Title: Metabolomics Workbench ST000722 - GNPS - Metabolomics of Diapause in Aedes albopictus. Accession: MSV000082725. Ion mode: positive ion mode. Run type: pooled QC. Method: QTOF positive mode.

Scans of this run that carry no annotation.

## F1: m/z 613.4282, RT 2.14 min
83.062 <4> 174.127 <78> 301.139 <11> 335.124 <40> 347.248 <70> 440.302 <3> 488.057 <6> 598.382 <3> 613.421 <100>

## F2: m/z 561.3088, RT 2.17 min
59.064 <100> 147.025 <10> 283.144 <7> 283.227 <21> 449.167 <9> 473.259 <9> 501.119 <9> 532.332 <76> 553.245 <29>

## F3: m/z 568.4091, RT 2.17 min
59.066 <5> 124.997 <4> 184.073 <45> 492.355 <4> 509.180 <4> 510.353 <100>

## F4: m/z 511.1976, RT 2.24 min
104.108 <4> 184.073 <23> 185.076 <6> 328.295 <1> 455.132 <30> 493.348 <13> 511.197 <100>

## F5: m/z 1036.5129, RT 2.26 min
397.202 <5> 531.272 <100> 548.303 <52> 1036.512 <67>

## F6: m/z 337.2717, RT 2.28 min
59.063 <88> 201.045 <6> 279.093 <6> 279.223 <6> 295.191 <24> 296.198 <100> 314.208 <8>

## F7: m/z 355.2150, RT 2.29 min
295.196 <100> 313.205 <4> 355.217 <10>

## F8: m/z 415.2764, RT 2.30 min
295.195 <100> 355.216 <26> 415.282 <23>

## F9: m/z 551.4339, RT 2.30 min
119.085 <5> 295.194 <100> 534.286 <35> 551.435 <98>

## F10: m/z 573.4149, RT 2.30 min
256.957 <2> 261.045 <3> 295.193 <1> 317.187 <4> 453.183 <29> 513.155 <2> 513.221 <2> 513.239 <2> 532.171 <2> 573.417 <100>

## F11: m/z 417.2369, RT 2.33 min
59.065 <11> 69.066 <5> 119.083 <5> 279.220 <15> 284.292 <6> 295.196 <16> 295.210 <5> 296.206 <12> 297.197 <100> 299.191 <6> 315.215 <12> 335.117 <12> 335.140 <41> 335.225 <5> 339.240 <8> 339.252 <6> 344.140 <5> 347.197 <5> 347.222 <6> 356.224 <16> 357.231 <19> 357.248 <28> 361.213 <7> 361.252 <5> 375.246 <7> 376.227 <5> 381.312 <17> 399.252 <9> 399.299 <14> 399.313 <9> 399.333 <10> 400.184 <6> 400.191 <6> 400.204 <8> 400.242 <9> 400.349 <9>

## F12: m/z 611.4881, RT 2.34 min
295.193 <84> 313.200 <6> 551.435 <100> 611.496 <10>

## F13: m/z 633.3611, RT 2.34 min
261.043 <5> 355.285 <12> 377.127 <8> 377.194 <7> 573.349 <36> 573.416 <100> 633.365 <9>

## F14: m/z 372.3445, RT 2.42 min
59.062 <8> 109.098 <4> 245.227 <10> 263.239 <14> 283.263 <86> 305.250 <5> 323.258 <5> 337.276 <18> 337.307 <5> 354.179 <5> 355.111 <17> 355.193 <5> 355.277 <11> 355.329 <5> 372.348 <100>

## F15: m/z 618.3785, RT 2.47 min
88.113 <12> 119.089 <3> 213.117 <2> 334.183 <1> 336.183 <25> 347.256 <2> 427.291 <1> 455.333 <5> 531.266 <6> 558.148 <3> 577.489 <3> 583.405 <2> 618.380 <100>

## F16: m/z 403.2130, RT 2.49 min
321.212 <83> 343.201 <45> 362.238 <14> 386.334 <3> 403.214 <100>

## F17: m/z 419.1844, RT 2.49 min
59.065 <4> 71.087 <4> 127.150 <8> 137.069 <6> 149.023 <30> 239.105 <5> 293.178 <29> 304.893 <3> 321.194 <10> 321.221 <10> 337.194 <19> 359.181 <56> 378.213 <31> 401.303 <11> 419.187 <100>

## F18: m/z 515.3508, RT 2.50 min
149.073 <6> 266.246 <5> 308.258 <28> 385.289 <100> 455.156 <13> 497.341 <54> 515.346 <52>

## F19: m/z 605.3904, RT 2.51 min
301.142 <62> 321.211 <46> 322.213 <77> 323.214 <72> 327.229 <100> 547.379 <10> 588.384 <5>

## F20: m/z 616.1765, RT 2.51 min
59.066 <4> 86.070 <2> 352.153 <1> 453.341 <4> 491.059 <3> 543.203 <1> 557.164 <20> 616.178 <100>

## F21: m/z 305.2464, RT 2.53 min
59.060 <2> 270.206 <3> 305.242 <100>

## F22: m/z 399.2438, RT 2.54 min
57.073 <2> 59.062 <20> 84.088 <5> 121.105 <6> 123.043 <3> 172.991 <2> 199.071 <6> 237.008 <4> 245.155 <6> 298.134 <7> 299.171 <23> 310.284 <14> 310.292 <14> 317.117 <6> 321.195 <12> 321.215 <32> 322.216 <7> 339.146 <7> 339.287 <2> 381.237 <22> 381.310 <39> 399.249 <100>

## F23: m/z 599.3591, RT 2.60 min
59.062 <8> 119.086 <14> 133.082 <6> 219.171 <19> 261.044 <25> 321.206 <27> 321.238 <36> 437.175 <16> 457.144 <23> 457.156 <18> 457.164 <72> 495.133 <23> 495.152 <6> 531.271 <80> 539.138 <100> 539.281 <24>

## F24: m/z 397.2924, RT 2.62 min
59.063 <2> 88.114 <1> 107.089 <1> 119.031 <2> 119.085 <20> 133.063 <2> 135.079 <2> 207.103 <2> 263.130 <11> 308.288 <2> 315.224 <1> 336.968 <1> 337.175 <1> 337.217 <1> 337.300 <1> 397.293 <100>

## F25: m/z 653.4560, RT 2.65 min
307.216 <68> 387.278 <69> 480.336 <100> 560.398 <9> 637.304 <10> 638.427 <8> 653.455 <64>

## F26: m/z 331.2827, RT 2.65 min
59.063 <14> 71.090 <5> 81.069 <5> 91.053 <33> 91.058 <9> 92.056 <63> 95.084 <25> 98.983 <36> 137.137 <7> 149.021 <64> 150.024 <91> 174.992 <8> 176.993 <16> 187.110 <25> 205.089 <12> 206.089 <56> 210.148 <9> 220.119 <9> 239.251 <9> 240.078 <13> 252.992 <6> 263.230 <20> 264.247 <13> 271.160 <10> 282.254 <17> 313.267 <45> 313.285 <22> 314.147 <100> 314.264 <7> 314.285 <16>

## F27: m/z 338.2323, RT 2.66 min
59.063 <100> 60.065 <20> 60.083 <30> 149.028 <10> 233.151 <5> 246.192 <5> 254.147 <7> 280.093 <13> 321.195 <22>

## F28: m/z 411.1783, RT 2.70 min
89.060 <7> 133.067 <49> 197.118 <11> 197.131 <7> 261.103 <4> 310.209 <100> 334.256 <19> 394.355 <24> 411.181 <39>

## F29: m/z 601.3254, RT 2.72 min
71.060 <19> 541.228 <1> 584.481 <6> 601.329 <100>

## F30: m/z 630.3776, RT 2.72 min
100.113 <7> 119.084 <11> 133.061 <3> 263.128 <5> 307.116 <3> 397.204 <7> 411.183 <2> 531.277 <51> 630.382 <100>
